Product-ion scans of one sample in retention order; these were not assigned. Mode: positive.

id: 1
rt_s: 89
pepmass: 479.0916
mz_values: [139.0384,140.0406,151.0397,163.0397,181.0485,213.0145,215.0236,225.0084,231.0174,243.0182,257.0312,261.0278,345.0248,363.0375,364.0450,381.0501,382.0552,393.0482]
intensity_values: [1000,79,38,50,38,28,31,73,39,164,32,82,68,227,67,94,43,57]

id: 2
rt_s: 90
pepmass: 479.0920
mz_values: [139.0381,140.0423,163.0401,225.0069,243.0189,255.0192,261.0291,273.0267,289.0682,335.0608,337.0213,345.0290,349.0213,363.0372,364.0417,381.0458,382.0536,393.0501]
intensity_values: [1000,98,44,50,102,38,150,34,33,31,42,61,31,285,67,138,30,59]

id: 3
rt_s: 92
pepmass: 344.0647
mz_values: [111.0416,139.0386,140.0398,147.0421,180.9796,198.9895,206.9951,213.0107,217.0062,225.0051,239.0217,243.0172,244.0172,255.0127,257.0332,261.0251,273.0239,337.0205]
intensity_values: [42,1000,77,88,44,44,45,97,42,81,67,112,35,55,40,143,43,35]

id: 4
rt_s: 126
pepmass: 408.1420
mz_values: [144.0372,153.0422,166.0446,175.0510,194.0799,195.0585,195.0868,204.0625,210.0776,217.0698,223.0665,232.0720,235.0811,241.0767,269.0545,273.0515,287.0656,320.1074]
intensity_values: [90,95,137,107,83,49,131,183,67,732,103,729,198,1000,64,67,96,350]

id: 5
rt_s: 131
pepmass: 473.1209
mz_values: [84.9609,102.9698,145.0276,147.0460,163.0377,195.0894,232.0693,269.0491,279.0397,280.0242,287.0654,297.0511,298.0552,301.0722,315.0601,316.0602,320.1122,329.0797]
intensity_values: [424,80,32,30,132,87,30,30,156,30,43,613,88,61,1000,129,25,31]

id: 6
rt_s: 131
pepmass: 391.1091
mz_values: [138.0662,139.0688,195.0875,196.0906]
intensity_values: [126,14,1000,109]

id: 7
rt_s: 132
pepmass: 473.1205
mz_values: [84.9601,102.9710,163.0389,195.0886,251.0412,269.0558,279.0370,283.0595,287.0664,296.9980,297.0509,298.0523,299.0497,301.0748,315.0614,316.0619,319.0600,329.0802]
intensity_values: [399,126,120,146,37,31,90,68,60,25,556,32,36,74,1000,136,28,25]

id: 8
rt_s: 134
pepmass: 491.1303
mz_values: [145.0306,163.0384,164.0405,195.0874,196.0920,251.0218,267.0190,269.0322,270.0340,273.0268,285.0233,287.0646,313.0212,315.0654,353.0810,357.0695,371.0829,425.1054]
intensity_values: [58,633,102,1000,73,130,91,717,92,132,61,61,220,94,59,62,57,83]

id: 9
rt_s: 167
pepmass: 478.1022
mz_values: [91.0559,119.0496,147.0442,148.0486,153.0187,200.9909,219.0006,237.0074,255.0150,307.0086,363.0380,375.0437,393.0439,411.0587,465.0548]
intensity_values: [104,149,1000,158,62,60,52,64,48,47,68,66,56,62,165]

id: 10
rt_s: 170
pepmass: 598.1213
mz_values: [127.0373,139.0398,163.0390,247.0599,257.0446,275.0562,287.0583,289.0694,297.0362,311.0495,313.0696,357.0259,375.0438,409.0949,431.0750,449.0850,465.0472,483.0579]
intensity_values: [424,544,236,362,796,440,316,271,229,696,328,228,236,365,445,1000,277,351]

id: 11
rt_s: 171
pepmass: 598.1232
mz_values: [123.0452,127.0402,139.0411,151.0385,205.0504,247.0566,257.0427,269.0468,271.0600,275.0551,289.0681,290.0754,311.0526,313.0729,431.0717,449.0871,465.0495,483.0546]
intensity_values: [241,187,284,217,294,270,309,193,245,297,377,194,310,201,349,1000,288,184]

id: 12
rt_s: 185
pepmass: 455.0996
mz_values: [123.0449,139.0393,140.0412,147.0451,165.0545,209.0125,215.0221,227.0234,245.0332,257.0314,291.0858,303.0512,310.0603,329.0316,343.0486,347.0437,348.0465,365.0536]
intensity_values: [69,1000,63,47,50,48,46,96,65,45,41,36,39,54,46,234,58,209]

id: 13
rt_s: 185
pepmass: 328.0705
mz_values: [111.0441,123.0462,139.0394,140.0415,160.9907,179.0008,184.0077,191.0004,197.0125,202.0149,209.0150,215.0221,227.0218,237.0097,239.0233,245.0302,255.0172,257.0330]
intensity_values: [46,44,1000,81,50,82,68,44,118,60,165,62,244,37,40,106,47,37]

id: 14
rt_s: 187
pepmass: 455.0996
mz_values: [123.0468,139.0386,140.0416,147.0448,163.0372,179.0011,209.0114,215.0231,227.0209,239.0240,243.0624,244.0721,245.0365,257.0343,291.0832,329.0343,347.0433,365.0551]
intensity_values: [75,1000,93,46,56,55,44,55,54,50,47,50,103,54,48,84,148,190]

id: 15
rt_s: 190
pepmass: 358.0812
mz_values: [91.0540,119.0498,143.0010,147.0448,148.0483,161.0130,170.9993,179.0244,185.0179,189.0087,191.0687,197.0399,215.0522,231.0230,239.0220,249.0251,257.0319,275.0429]
intensity_values: [45,214,61,1000,69,46,53,35,25,47,25,26,25,43,68,29,113,32]

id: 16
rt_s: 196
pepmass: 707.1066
mz_values: [139.0388,140.0394,151.0378,153.0187,163.0393,205.0484,289.0703,290.0741,345.0277,363.0381,377.0168,381.0498,383.0266,389.0157,497.0382,515.0483,685.0701,686.0765]
intensity_values: [1000,73,74,136,139,143,756,157,159,289,96,93,73,72,85,224,167,73]

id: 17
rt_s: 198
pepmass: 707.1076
mz_values: [139.0384,140.0424,151.0379,153.0174,163.0394,179.0719,205.0509,289.0706,290.0727,345.0290,363.0418,377.0175,381.0494,497.0391,515.0475,533.0607,547.0409,685.0747]
intensity_values: [1000,93,115,92,157,63,131,767,103,154,271,73,77,123,156,62,74,160]

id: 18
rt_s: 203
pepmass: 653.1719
mz_values: [138.0653,139.0387,151.0402,153.0189,195.0877,196.0904,289.0701,290.0865,417.1042]
intensity_values: [19,102,14,29,1000,116,23,24,12]

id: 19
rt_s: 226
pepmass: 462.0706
mz_values: [123.0454,139.0394,140.0422,147.0431,151.0374,153.0178,177.0542,208.9745,226.9886,239.0239,241.0669,244.9933,263.0030,273.0759,303.0501,304.0517,347.0396,365.0553]
intensity_values: [184,295,39,44,24,79,18,27,29,19,35,32,20,59,1000,110,26,38]

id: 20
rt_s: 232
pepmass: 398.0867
mz_values: [98.9765,153.0224,161.0123,161.0602,163.0753,177.0078,185.0116,190.0227,192.0472,201.0087,219.0184,237.0276,287.0545,288.0583,343.0186,361.0242,379.0358,380.0363]
intensity_values: [55,49,79,41,55,55,42,55,52,107,131,218,1000,134,51,117,128,39]

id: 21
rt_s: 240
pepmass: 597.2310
mz_values: [137.0598,139.0397,153.0195,163.0421,175.0378,219.0571,273.0765,287.0560,288.0614,385.1281,386.1314,399.1422,400.1483,401.1581,549.2092,595.2146,597.2318]
intensity_values: [12,15,78,13,140,16,29,257,27,72,19,93,17,18,25,23,1000]

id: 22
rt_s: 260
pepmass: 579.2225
mz_values: [139.0367,153.0205,159.0388,195.0888,257.0844,576.2946,577.2075,579.2189]
intensity_values: [90,50,43,41,42,37,43,1000]

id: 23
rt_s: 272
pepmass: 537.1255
mz_values: [119.0489,147.0440,148.0465,219.0181,237.0278,261.0303,273.0273,287.0472,291.0396,293.0498,319.0787,347.0668,361.0222,365.0741,379.0331,491.1082,492.1113,509.1152]
intensity_values: [56,1000,72,108,115,37,40,85,44,50,52,105,71,176,78,148,50,62]

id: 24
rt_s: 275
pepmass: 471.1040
mz_values: [95.0860,139.0397,140.0410,147.0465,189.0055,201.0375,231.0216,249.0252,309.0432,333.0114,333.0801,334.0834,335.0946,336.0993,337.0953,363.0546,373.1537,423.0849]
intensity_values: [18,32,22,37,21,31,27,20,32,27,993,100,1000,139,25,20,19,31]

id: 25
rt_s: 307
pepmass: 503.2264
mz_values: [139.0400,140.0422,147.0466,151.0356,163.0423,261.1072,289.0686,379.0302]
intensity_values: [1000,87,54,115,111,64,91,48]

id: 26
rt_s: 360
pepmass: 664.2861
mz_values: [161.1355,185.1321,271.1929,279.0357,321.0515,335.0964,411.0835,467.3446,539.9984,622.0295,623.0324]
intensity_values: [43,34,40,59,52,44,44,38,39,1000,108]

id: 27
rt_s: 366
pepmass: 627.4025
mz_values: [131.0467,185.1388,211.1499,419.3308,542.0046,560.0175,624.0334,625.0365]
intensity_values: [112,54,45,107,60,62,1000,133]

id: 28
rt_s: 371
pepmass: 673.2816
mz_values: [131.0483,132.0528,141.0191,279.0409,301.0231,305.0806,309.0481,319.0348,335.0305,377.0366,389.3198,439.0655,531.2452,569.1085,625.1605,659.1350,660.1357,661.1418]
intensity_values: [1000,86,128,90,56,109,73,94,82,56,89,68,56,85,128,731,204,78]

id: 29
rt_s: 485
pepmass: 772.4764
mz_values: [137.0608,184.0737,231.1740,249.1836,277.1803,278.1828,279.1885,295.1904,320.2227,337.2738,351.2165,613.4459,614.4490,615.4540,631.4573,632.4585,754.4654,772.4760]
intensity_values: [168,617,91,216,1000,208,51,61,53,241,229,769,314,60,286,99,99,56]

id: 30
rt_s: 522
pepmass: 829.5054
mz_values: [184.0739,333.2010,519.2974,551.2855,552.2815,829.5078]
intensity_values: [99,40,109,49,25,1000]

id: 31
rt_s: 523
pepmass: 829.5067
mz_values: [184.0715,333.2021,519.2975,551.2882,573.4899,575.5002,829.5054]
intensity_values: [131,42,76,82,30,27,1000]

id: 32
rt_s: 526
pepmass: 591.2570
mz_values: [487.2506,488.2560,529.2332,530.2328,531.2358,532.2446,533.2479,589.2469,591.2617]
intensity_values: [39,27,34,30,93,79,34,280,1000]

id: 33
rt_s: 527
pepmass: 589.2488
mz_values: [447.2155,459.2162,460.2228,461.2356,472.2175,487.2506,492.2484,505.2220,529.2271,530.2321,531.2394,532.2437,533.2570,534.2607,564.2336,565.2798,587.5502,589.2456]
intensity_values: [96,66,82,97,51,62,35,173,91,74,170,140,1000,174,65,59,66,910]

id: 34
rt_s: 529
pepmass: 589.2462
mz_values: [447.2177,459.2177,460.2252,461.2377,473.2399,487.2493,492.2579,505.2239,520.2491,529.2251,531.2520,533.2556,534.2571,564.2405,565.2831,575.2618,587.5540,589.2461]
intensity_values: [84,55,137,65,42,42,66,116,42,62,43,1000,264,75,42,44,49,373]

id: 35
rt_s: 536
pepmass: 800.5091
mz_values: [137.0607,146.9824,184.0732,185.0766,249.1848,277.1800,278.1793,320.2214,351.2218,613.4465,614.4466,615.4617,619.4732,659.4860,660.4854,754.4709,779.5398,800.5089]
intensity_values: [37,41,1000,91,40,358,58,63,40,337,135,32,32,192,69,37,44,39]

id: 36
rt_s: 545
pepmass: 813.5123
mz_values: [135.1169,184.0734,185.0775,335.2593,336.2563,519.2919,520.2960,535.2845,536.2916,633.5859,750.5792,813.5126]
intensity_values: [9,220,13,13,10,103,29,51,14,22,9,1000]

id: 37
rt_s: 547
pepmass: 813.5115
mz_values: [184.0737,185.0777,259.2045,333.2473,334.2489,335.2661,497.3124,519.2911,520.2980,535.2914,536.2884,591.4953,597.4269,629.5508,633.5819,811.4958,813.5122]
intensity_values: [232,12,13,9,8,9,9,70,28,90,27,12,11,8,25,10,1000]

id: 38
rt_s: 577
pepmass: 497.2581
mz_values: [93.0713,169.0138,174.9900,176.9883,179.0091,185.0121,189.0069,190.9993,201.0052,203.0182,225.0382,227.0343,279.0901,311.0246,332.1606,335.2563,494.5652,495.5699]
intensity_values: [70,62,77,79,67,88,158,131,57,64,86,73,109,59,61,102,1000,532]

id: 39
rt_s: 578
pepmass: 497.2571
mz_values: [91.0367,186.9805,189.0071,225.0470,335.2610,494.5675,495.5704]
intensity_values: [44,36,67,36,70,1000,472]

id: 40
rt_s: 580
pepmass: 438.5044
mz_values: [214.2525,438.5038]
intensity_values: [34,1000]

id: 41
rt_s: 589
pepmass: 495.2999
mz_values: [494.5668,495.3015,495.5694]
intensity_values: [1000,197,307]

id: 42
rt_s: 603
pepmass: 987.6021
mz_values: [195.0831,335.2616,336.2602,363.2898,364.2893,403.9362,642.5007,681.3474,682.3499,709.3735,987.5995]
intensity_values: [18,15,14,14,14,12,11,62,18,21,1000]

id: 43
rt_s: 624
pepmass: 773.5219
mz_values: [184.0729,185.0787,190.9044,311.2557,312.2711,335.2527,336.2518,473.3117,495.2935,496.2940,497.3161,519.2912,520.3013,521.2993,573.4810,629.5485,773.5187]
intensity_values: [353,22,8,22,9,9,7,11,61,24,10,84,39,8,10,11,1000]

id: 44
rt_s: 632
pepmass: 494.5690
mz_values: [165.0918,336.8033,381.7964,494.5656]
intensity_values: [42,34,40,1000]

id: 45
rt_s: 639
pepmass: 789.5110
mz_values: [184.0732,185.0732,261.2185,314.2783,335.2601,337.2718,509.3026,511.2866,512.2954,519.2952,533.2735,534.2780,613.4725,614.4827,617.5177,787.5311,787.6798,789.5132]
intensity_values: [486,25,11,10,18,25,14,67,25,13,80,24,31,20,18,103,17,1000]

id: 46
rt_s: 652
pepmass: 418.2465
mz_values: [107.0494,122.0734,123.0806,135.0784,149.0932,150.0673,151.0754,152.0804,163.0773,177.0910,191.1070,205.1225,236.9917,416.3671]
intensity_values: [27,23,29,21,36,159,1000,120,47,53,262,34,23,173]

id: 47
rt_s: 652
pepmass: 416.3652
mz_values: [122.0730,150.0685,151.0749,152.0801,164.0807,165.0891,177.0900,178.0970,191.1073,205.1216,413.3257,414.3203,416.3666]
intensity_values: [22,151,1000,158,31,31,92,28,194,28,31,21,214]

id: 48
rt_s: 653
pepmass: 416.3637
mz_values: [123.0797,150.0690,151.0765,152.0796,177.0901,191.1071,413.3339,416.3610]
intensity_values: [43,142,1000,159,94,85,66,122]

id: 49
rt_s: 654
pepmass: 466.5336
mz_values: [463.2842,466.5359]
intensity_values: [46,1000]

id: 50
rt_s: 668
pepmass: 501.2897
mz_values: [106.0684,482.4279,499.3009,499.3958]
intensity_values: [42,48,49,1000]

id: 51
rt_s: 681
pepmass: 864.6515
mz_values: [195.0864,583.2496,605.2390,639.4869,861.3112,861.4764,862.2861,862.4796,864.6571]
intensity_values: [25,41,72,20,19,815,18,499,1000]

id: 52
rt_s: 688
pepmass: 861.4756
mz_values: [583.2547,584.2626,605.2363,606.2433,639.5034,861.4773]
intensity_values: [59,15,54,22,21,1000]

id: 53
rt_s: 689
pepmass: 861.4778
mz_values: [270.9925,323.1942,583.2499,584.2645,605.2354,606.2499,639.4495,639.5004,861.4756]
intensity_values: [19,14,56,25,62,21,15,20,1000]

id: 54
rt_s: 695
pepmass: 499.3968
mz_values: [496.5737,499.3965]
intensity_values: [41,1000]

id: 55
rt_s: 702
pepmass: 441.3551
mz_values: [441.3553]
intensity_values: [1000]

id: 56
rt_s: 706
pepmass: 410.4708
mz_values: [184.9811,410.4744]
intensity_values: [37,1000]

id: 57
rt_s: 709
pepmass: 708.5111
mz_values: [439.2083,495.2675,496.2744,497.2723,551.3278,552.3347,553.3369,607.3892,608.3949,609.4003,663.4583,664.3938,664.4579,665.4556,686.4510,705.8001,706.1464,708.5184]
intensity_values: [76,834,275,51,1000,350,87,970,415,118,811,66,431,115,62,72,58,54]

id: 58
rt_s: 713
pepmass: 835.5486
mz_values: [483.2019,484.2124,556.2474,557.2524,558.1624,558.2562,559.2545,613.4796,614.4822,835.5497]
intensity_values: [19,22,40,1000,20,412,61,51,25,253]

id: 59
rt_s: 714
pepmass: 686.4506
mz_values: [423.2643,475.2787,670.7729,671.1204,671.7944,686.4526]
intensity_values: [49,34,40,97,41,1000]

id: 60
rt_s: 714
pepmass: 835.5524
mz_values: [483.2146,539.2474,556.2466,557.2538,558.2583,559.2590,613.4810,614.5026,835.5497]
intensity_values: [43,25,48,1000,358,107,50,15,280]

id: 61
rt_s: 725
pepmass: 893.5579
mz_values: [538.2361,539.2409,540.1757,540.2456,541.2514,583.2341,584.2328,614.2551,615.2568,616.2653,617.2629,893.5526]
intensity_values: [16,1000,17,390,49,48,15,31,329,112,36,432]

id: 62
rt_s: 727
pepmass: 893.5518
mz_values: [538.2383,539.2424,540.2456,541.2448,542.2491,583.2293,584.2383,614.2527,615.2592,616.2627,617.2707,893.5573]
intensity_values: [12,1000,429,59,11,40,12,43,311,144,27,412]

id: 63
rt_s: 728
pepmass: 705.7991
mz_values: [452.2891,690.4711,691.4456,705.7988]
intensity_values: [70,60,49,1000]

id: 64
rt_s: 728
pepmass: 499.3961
mz_values: [499.3986]
intensity_values: [1000]

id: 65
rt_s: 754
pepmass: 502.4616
mz_values: [106.0654,499.3985,500.4035]
intensity_values: [1000,870,493]

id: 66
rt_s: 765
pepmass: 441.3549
mz_values: [135.0029,438.5052,439.5052,441.3560]
intensity_values: [44,358,129,1000]

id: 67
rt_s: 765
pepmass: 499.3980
mz_values: [106.0635,158.9637,496.5694,499.3952]
intensity_values: [49,64,61,1000]

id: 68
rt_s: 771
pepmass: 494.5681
mz_values: [90.9772,491.3027,494.5684]
intensity_values: [42,42,1000]

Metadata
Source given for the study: food metagenome
Mass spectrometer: maXis
Method: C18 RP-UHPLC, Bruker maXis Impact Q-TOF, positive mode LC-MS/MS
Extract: ethanol
Material: food and beverage
Dataset: Global Foodomics dataset 3500
Repository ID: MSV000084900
